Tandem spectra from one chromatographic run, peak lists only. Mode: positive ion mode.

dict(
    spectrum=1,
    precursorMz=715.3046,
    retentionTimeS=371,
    ions={184.0755: 999, 574.4708: 101, 574.5040: 302}
)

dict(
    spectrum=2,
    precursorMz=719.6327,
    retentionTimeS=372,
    ions={184.0729: 999, 185.0757: 326, 186.0771: 138, 701.5860: 48}
)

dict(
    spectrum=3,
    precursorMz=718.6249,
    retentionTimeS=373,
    ions={184.0729: 999, 185.0759: 201, 700.5834: 49}
)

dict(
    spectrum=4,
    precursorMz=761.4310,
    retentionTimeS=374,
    ions={184.0729: 999, 185.0756: 443, 186.0773: 332, 187.0795: 47}
)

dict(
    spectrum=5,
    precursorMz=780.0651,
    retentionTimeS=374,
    ions={184.0726: 405, 597.4824: 60, 721.4796: 70, 758.5668: 712, 759.5691: 999, 760.5721: 553}
)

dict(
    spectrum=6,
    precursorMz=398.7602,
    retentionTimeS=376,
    ions={163.0148: 47, 295.1959: 124, 319.1968: 999, 398.7599: 264}
)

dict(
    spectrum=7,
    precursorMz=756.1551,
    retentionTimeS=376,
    ions={184.0732: 999, 185.0784: 67}
)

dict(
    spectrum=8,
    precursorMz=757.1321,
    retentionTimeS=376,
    ions={124.9927: 44, 184.0727: 999, 185.0744: 178, 575.5383: 251, 628.9426: 99, 754.5231: 216, 755.5315: 72}
)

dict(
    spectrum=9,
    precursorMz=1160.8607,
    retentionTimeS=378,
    ions={184.0748: 128, 721.4845: 89, 758.5707: 795, 759.5734: 326, 780.5478: 999, 781.5586: 700, 782.5722: 455, 783.5692: 235, 804.5475: 500, 805.5477: 231, 808.5869: 46}
)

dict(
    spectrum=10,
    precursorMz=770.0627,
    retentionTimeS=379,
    ions={184.0738: 295, 580.5397: 287, 597.4872: 130, 598.4894: 86, 721.4749: 128, 722.4797: 121, 758.5690: 983, 759.5707: 999, 770.0632: 301}
)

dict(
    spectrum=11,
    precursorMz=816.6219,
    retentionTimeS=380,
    ions={184.0734: 133, 758.5712: 999, 816.6213: 263}
)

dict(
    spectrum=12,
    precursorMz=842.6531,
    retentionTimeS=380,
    ions={184.0732: 124, 759.5728: 47, 784.5862: 999}
)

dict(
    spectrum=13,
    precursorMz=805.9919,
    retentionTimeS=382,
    ions={184.0731: 645, 185.0762: 73, 622.4879: 79, 623.4957: 114, 746.4789: 127, 747.4951: 151, 747.5781: 81, 759.5732: 43, 780.5444: 109, 781.5527: 124, 784.5850: 798, 785.5882: 999, 786.5916: 505}
)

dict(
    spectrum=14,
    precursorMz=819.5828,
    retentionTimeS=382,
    ions={184.0726: 623, 185.0768: 59, 636.5161: 71, 647.5110: 73, 648.5084: 101, 732.5527: 195, 760.5749: 190, 761.5756: 901, 771.4942: 138, 781.5474: 56, 782.5654: 95, 784.5862: 121, 785.6061: 69, 787.6005: 61, 806.5581: 186, 806.5865: 86, 807.5698: 260, 808.5836: 999}
)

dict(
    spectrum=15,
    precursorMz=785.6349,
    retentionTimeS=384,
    ions={124.9994: 76, 184.0725: 999, 185.0750: 426, 783.0807: 142}
)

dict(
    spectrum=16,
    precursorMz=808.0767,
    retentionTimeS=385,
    ions={184.0732: 999, 624.5054: 63, 748.4966: 53, 784.5898: 64, 785.5864: 53, 806.5674: 75, 808.0779: 49}
)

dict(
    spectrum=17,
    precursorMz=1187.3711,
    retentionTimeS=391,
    ions={184.0710: 92, 758.5678: 310, 759.5633: 110, 772.5891: 68, 780.5452: 69, 781.5492: 86, 782.5649: 125, 784.5831: 386, 785.5879: 55, 796.5837: 50, 806.5682: 269, 807.5747: 104, 808.5844: 600, 809.5881: 119, 830.5758: 57, 831.5659: 90, 832.5934: 51, 1187.3567: 999}
)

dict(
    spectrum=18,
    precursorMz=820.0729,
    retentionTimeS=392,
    ions={184.0728: 654, 185.0755: 43, 625.5171: 43, 636.5026: 113, 647.4962: 163, 648.5084: 127, 760.4905: 127, 761.5732: 42, 771.4904: 127, 772.5002: 135, 806.5668: 113, 807.5748: 88, 808.5862: 999, 809.5897: 875, 810.5930: 89, 811.6010: 104, 812.6036: 61, 820.0695: 419}
)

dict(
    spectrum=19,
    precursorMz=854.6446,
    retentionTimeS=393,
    ions={184.0726: 121, 796.5847: 999, 854.6393: 241}
)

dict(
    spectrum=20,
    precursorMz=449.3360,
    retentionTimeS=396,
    ions={59.0615: 717, 449.3396: 999}
)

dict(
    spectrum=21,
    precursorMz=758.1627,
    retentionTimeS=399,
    ions={184.0730: 999}
)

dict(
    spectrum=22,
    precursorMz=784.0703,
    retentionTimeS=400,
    ions={184.0731: 999, 600.5062: 102, 724.4967: 130, 784.0671: 109}
)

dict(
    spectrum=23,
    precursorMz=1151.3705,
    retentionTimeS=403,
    ions={184.0727: 69, 599.4995: 47, 723.4940: 72, 760.5837: 841, 761.5867: 46, 782.5662: 999, 783.5706: 48, 1151.3639: 521}
)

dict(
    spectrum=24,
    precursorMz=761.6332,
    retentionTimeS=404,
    ions={124.9998: 94, 184.0725: 999, 185.0749: 438, 759.1617: 142}
)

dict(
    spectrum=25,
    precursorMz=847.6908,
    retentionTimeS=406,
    ions={184.0726: 107, 760.5850: 999, 847.6839: 70}
)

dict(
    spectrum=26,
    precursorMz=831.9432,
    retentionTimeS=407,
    ions={184.0729: 412, 810.6008: 826, 811.6022: 999, 812.6052: 448}
)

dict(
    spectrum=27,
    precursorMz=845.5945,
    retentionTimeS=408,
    ions={184.0724: 122, 786.5928: 79, 787.6040: 999, 834.5976: 49}
)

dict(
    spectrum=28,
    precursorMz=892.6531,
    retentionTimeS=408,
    ions={184.0723: 76, 834.5973: 999, 892.6470: 219}
)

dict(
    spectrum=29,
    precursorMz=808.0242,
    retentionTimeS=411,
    ions={184.0728: 356, 185.0772: 42, 786.5992: 679, 787.6050: 999, 788.6072: 498}
)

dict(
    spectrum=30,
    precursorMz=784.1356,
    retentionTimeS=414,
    ions={184.0733: 999, 185.0770: 75, 758.5723: 102, 780.5497: 78, 781.5588: 70, 782.0888: 70, 782.5744: 104}
)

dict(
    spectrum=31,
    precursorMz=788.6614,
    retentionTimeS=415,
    ions={125.0001: 72, 184.0731: 999, 185.0759: 563, 186.0778: 305, 786.0927: 121}
)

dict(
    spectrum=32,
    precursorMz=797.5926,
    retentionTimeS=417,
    ions={184.0732: 474, 625.5157: 115, 628.5383: 54, 749.5071: 142, 786.5996: 999}
)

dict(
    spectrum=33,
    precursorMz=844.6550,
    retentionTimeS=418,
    ions={184.0729: 105, 786.5999: 999, 844.6526: 202}
)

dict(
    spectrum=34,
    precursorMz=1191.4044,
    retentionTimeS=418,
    ions={184.0724: 83, 749.5010: 52, 786.5959: 999, 787.6003: 447, 788.6109: 115, 808.5804: 582, 809.5828: 565, 810.5945: 389}
)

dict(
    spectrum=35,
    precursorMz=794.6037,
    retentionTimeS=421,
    ions={184.0730: 127, 653.5502: 290, 794.6002: 999}
)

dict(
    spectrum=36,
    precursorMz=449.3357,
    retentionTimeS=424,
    ions={59.0633: 942, 322.9883: 59, 350.3389: 133, 449.3392: 999}
)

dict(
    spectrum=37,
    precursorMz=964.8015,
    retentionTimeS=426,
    ions={413.2671: 171, 574.5169: 999, 964.7936: 581}
)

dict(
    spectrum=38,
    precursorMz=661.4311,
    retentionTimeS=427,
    ions={437.1809: 50, 468.3836: 10, 493.2524: 70, 549.3177: 158, 605.3815: 208, 661.4349: 999}
)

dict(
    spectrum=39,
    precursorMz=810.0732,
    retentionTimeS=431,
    ions={184.0726: 999, 601.5129: 48, 604.5471: 60, 626.5145: 114, 651.5240: 62, 725.5053: 94, 748.5535: 44, 750.5093: 136, 775.5235: 99, 784.5793: 400, 785.5861: 422, 785.6563: 71, 786.5964: 57, 807.6356: 130}
)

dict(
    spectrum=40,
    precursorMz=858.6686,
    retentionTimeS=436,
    ions={184.0723: 88, 675.5350: 74, 799.5198: 95, 800.6135: 999, 858.6650: 271}
)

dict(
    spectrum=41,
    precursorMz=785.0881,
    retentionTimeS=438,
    ions={146.9804: 69, 184.0725: 999, 579.5345: 223, 601.5148: 214, 602.5216: 44, 725.5087: 398, 726.5201: 85, 762.6007: 240, 763.6059: 113, 785.0803: 514}
)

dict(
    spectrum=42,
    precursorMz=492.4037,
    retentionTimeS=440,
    ions={100.1122: 47, 102.1282: 999, 307.1119: 69, 363.1704: 156, 419.2363: 45, 475.2987: 182, 492.4026: 583}
)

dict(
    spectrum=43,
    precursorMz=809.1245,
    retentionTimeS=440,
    ions={184.0721: 913, 507.3600: 102, 601.5177: 122, 624.5718: 181, 625.5069: 99, 625.5565: 217, 627.5311: 142, 725.5157: 177, 748.5629: 324, 749.5067: 170, 749.5659: 123, 751.5324: 120, 774.5748: 213, 784.5790: 999, 788.6151: 647, 789.6248: 120, 791.6631: 138, 806.5527: 108}
)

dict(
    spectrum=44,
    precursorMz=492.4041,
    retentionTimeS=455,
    ions={102.1280: 999, 251.0462: 48, 363.1733: 73, 391.2805: 46, 419.2337: 93, 475.2944: 151, 492.4031: 698}
)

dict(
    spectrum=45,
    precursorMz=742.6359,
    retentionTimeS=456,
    ions={100.1131: 139, 247.1702: 13, 337.2761: 27, 352.3523: 12, 395.3328: 13, 423.3230: 32, 441.3372: 70, 469.3535: 16, 579.5267: 25, 601.5247: 20, 682.4745: 22, 683.4964: 19, 689.5007: 11, 699.4767: 27, 707.5172: 23, 707.5643: 17, 725.6064: 12, 742.6324: 999}
)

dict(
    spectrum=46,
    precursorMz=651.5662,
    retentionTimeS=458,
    ions={59.0618: 134, 88.1200: 16, 261.0984: 14, 261.1176: 60, 264.2655: 33, 337.2688: 32, 339.2871: 32, 534.5223: 40, 552.5442: 20, 601.5205: 42, 651.5629: 999}
)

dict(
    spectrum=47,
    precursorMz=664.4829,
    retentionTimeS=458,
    ions={383.1400: 43, 384.1454: 42, 439.2041: 114, 440.2056: 186, 495.2656: 287, 496.2690: 693, 551.3291: 189, 552.3326: 715, 607.3903: 101, 608.3940: 999}
)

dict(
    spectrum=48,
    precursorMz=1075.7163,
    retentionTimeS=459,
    ions={413.2667: 131, 685.4324: 892, 1075.7042: 999}
)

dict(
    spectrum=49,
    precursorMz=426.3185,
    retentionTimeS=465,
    ions={79.0565: 8, 86.1015: 8, 100.1118: 16, 118.9214: 11, 136.9319: 15, 162.9463: 125, 184.0758: 15, 222.0211: 50, 240.0291: 11, 241.1576: 10, 264.2688: 93, 307.2088: 8, 396.7829: 9, 404.3095: 18, 409.3130: 7, 409.3480: 11, 417.3139: 125, 426.3195: 999}
)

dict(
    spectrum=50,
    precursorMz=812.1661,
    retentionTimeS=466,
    ions={184.0728: 999, 185.0721: 72, 627.5853: 82, 628.5878: 81, 652.6014: 98, 750.5745: 114, 751.5846: 139, 752.5424: 64, 752.5833: 166, 776.5928: 212, 777.6050: 127, 787.6693: 532, 788.6091: 99, 788.6749: 497, 793.6719: 82, 809.6503: 772, 810.6555: 836, 812.1609: 882}
)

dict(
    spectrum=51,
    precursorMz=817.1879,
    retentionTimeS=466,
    ions={184.0731: 999, 185.0766: 320, 186.0789: 209, 636.6274: 49, 654.6349: 48, 750.5860: 72, 758.5756: 41, 759.5797: 87, 760.6346: 47, 761.6198: 88, 798.6924: 43, 809.6522: 50, 813.6833: 182, 814.6811: 143}
)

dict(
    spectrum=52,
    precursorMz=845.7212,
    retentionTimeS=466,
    ions={184.0733: 183, 758.5705: 53, 787.5966: 141, 787.6698: 999}
)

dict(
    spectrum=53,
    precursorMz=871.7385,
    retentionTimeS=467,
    ions={184.0728: 161, 813.6836: 999, 871.7351: 184}
)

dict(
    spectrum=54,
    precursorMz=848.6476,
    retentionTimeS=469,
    ions={184.0731: 128, 790.6307: 431, 848.6525: 999}
)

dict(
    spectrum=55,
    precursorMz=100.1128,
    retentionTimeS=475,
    ions={55.0577: 999, 83.0872: 694, 100.1141: 825}
)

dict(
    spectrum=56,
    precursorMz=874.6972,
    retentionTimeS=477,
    ions={184.0727: 141, 575.4989: 47, 577.5153: 43, 601.5185: 47, 787.6089: 186, 815.5836: 43, 816.6452: 999}
)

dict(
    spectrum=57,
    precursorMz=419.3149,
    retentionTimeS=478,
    ions={71.0838: 58, 71.0920: 99, 85.0968: 54, 85.1038: 97, 88.1114: 46, 89.1174: 130, 127.1493: 133, 149.0208: 999, 197.0731: 110, 275.1644: 65, 293.1740: 134, 298.9325: 102, 384.2826: 115, 419.3118: 792}
)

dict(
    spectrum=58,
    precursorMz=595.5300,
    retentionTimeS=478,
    ions={264.2670: 207, 265.2769: 174, 313.2713: 376, 339.2882: 363, 339.3047: 66, 369.3539: 228, 370.3513: 404, 577.5172: 999, 577.5704: 274, 577.5895: 146, 578.4528: 168}
)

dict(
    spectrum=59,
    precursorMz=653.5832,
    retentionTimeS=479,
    ions={59.0640: 214, 88.1107: 12, 261.1249: 14, 298.2770: 22, 576.5519: 30, 635.6229: 166, 653.5833: 999}
)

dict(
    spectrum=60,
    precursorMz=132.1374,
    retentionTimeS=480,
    ions={58.0677: 109, 86.0984: 929, 90.0938: 56, 100.1137: 41, 114.1276: 46, 115.0861: 71, 115.1352: 40, 132.1392: 999}
)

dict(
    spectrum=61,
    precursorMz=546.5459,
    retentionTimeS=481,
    ions={89.0587: 48, 133.0851: 27, 151.0964: 402, 347.3138: 44, 487.2722: 39, 488.4854: 26, 529.3741: 63, 546.5439: 999}
)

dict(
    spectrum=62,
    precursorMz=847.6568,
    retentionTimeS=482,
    ions={184.0722: 41, 650.6472: 13, 667.6386: 19, 668.6554: 34, 685.6524: 38, 760.5836: 60, 787.5577: 9, 788.5587: 69, 788.6158: 21, 789.6166: 196, 827.6481: 9, 830.7137: 26, 847.6484: 999}
)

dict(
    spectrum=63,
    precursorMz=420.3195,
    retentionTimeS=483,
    ions={88.1148: 38, 149.0209: 41, 150.0301: 14, 162.9477: 90, 171.1402: 15, 222.0178: 48, 264.2674: 76, 295.1568: 19, 297.0062: 13, 313.0050: 85, 325.0309: 17, 325.0513: 100, 337.1679: 41, 337.1962: 21, 385.3365: 22, 403.1514: 23, 411.3159: 290, 420.3207: 999}
)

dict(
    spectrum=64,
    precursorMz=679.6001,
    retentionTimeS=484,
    ions={59.0631: 222, 577.4928: 10, 603.5946: 15, 679.5939: 999}
)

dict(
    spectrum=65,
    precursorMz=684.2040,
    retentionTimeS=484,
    ions={147.0657: 15, 207.0320: 28, 221.0847: 54, 266.9998: 25, 281.0515: 32, 295.1026: 12, 341.0181: 196, 355.0698: 119, 400.9854: 26, 429.0885: 288, 489.0586: 13, 684.2026: 999}
)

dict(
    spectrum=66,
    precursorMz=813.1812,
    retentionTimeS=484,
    ions={184.0724: 999, 640.6054: 71, 641.5792: 49, 641.6049: 65, 754.5452: 57, 764.5898: 152, 764.6086: 150, 765.5944: 141, 801.6865: 502, 802.6911: 477}
)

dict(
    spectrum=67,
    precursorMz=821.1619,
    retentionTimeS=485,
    ions={600.6144: 26, 601.6124: 25, 791.6256: 50, 818.0395: 26, 821.1576: 999}
)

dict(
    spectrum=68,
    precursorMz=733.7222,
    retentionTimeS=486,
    ions={88.1128: 207, 184.0733: 69, 185.0765: 22, 262.2535: 20, 313.2749: 46, 314.2798: 38, 420.3136: 23, 420.3248: 12, 421.3311: 34, 547.3344: 17, 548.3317: 49, 579.5367: 10, 592.5786: 36, 616.6063: 10, 628.6052: 147, 646.6127: 77, 715.5518: 19, 733.7157: 999}
)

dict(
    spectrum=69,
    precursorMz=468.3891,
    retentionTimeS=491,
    ions={89.0625: 39, 133.0876: 140, 177.1105: 75, 195.1260: 27, 283.1775: 601, 451.3585: 263, 468.3917: 999}
)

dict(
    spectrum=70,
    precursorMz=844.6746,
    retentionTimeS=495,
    ions={184.0738: 276, 185.0754: 52, 664.6619: 372, 682.6719: 940, 786.6016: 999}
)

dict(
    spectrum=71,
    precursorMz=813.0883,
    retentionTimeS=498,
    ions={264.2684: 328, 614.6205: 150, 632.6340: 470, 650.6453: 57, 794.6878: 999}
)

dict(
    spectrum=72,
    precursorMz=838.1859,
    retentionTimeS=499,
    ions={654.6163: 678, 655.6174: 105, 778.6088: 999, 779.6070: 288, 838.1830: 227}
)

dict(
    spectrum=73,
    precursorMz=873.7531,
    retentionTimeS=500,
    ions={184.0731: 154, 786.5999: 72, 815.7007: 999, 873.7530: 239}
)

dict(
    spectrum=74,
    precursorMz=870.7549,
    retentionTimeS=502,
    ions={59.0629: 92, 184.0729: 323, 185.0746: 41, 264.2662: 47, 573.4904: 45, 632.6274: 164, 650.6366: 45, 654.6165: 65, 779.6161: 53, 783.5754: 253, 785.5737: 74, 794.6912: 471, 810.5625: 44, 811.6033: 75, 812.6132: 999, 837.6849: 278, 838.6848: 86, 839.7012: 41}
)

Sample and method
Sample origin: Rattus norvegicus
Sample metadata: treatment: 8 weeks exercise training; sex: Female; method: RP LC-QTOF; time: 106 week of age; strain: low responder to training (LRT); material: plasma
Project: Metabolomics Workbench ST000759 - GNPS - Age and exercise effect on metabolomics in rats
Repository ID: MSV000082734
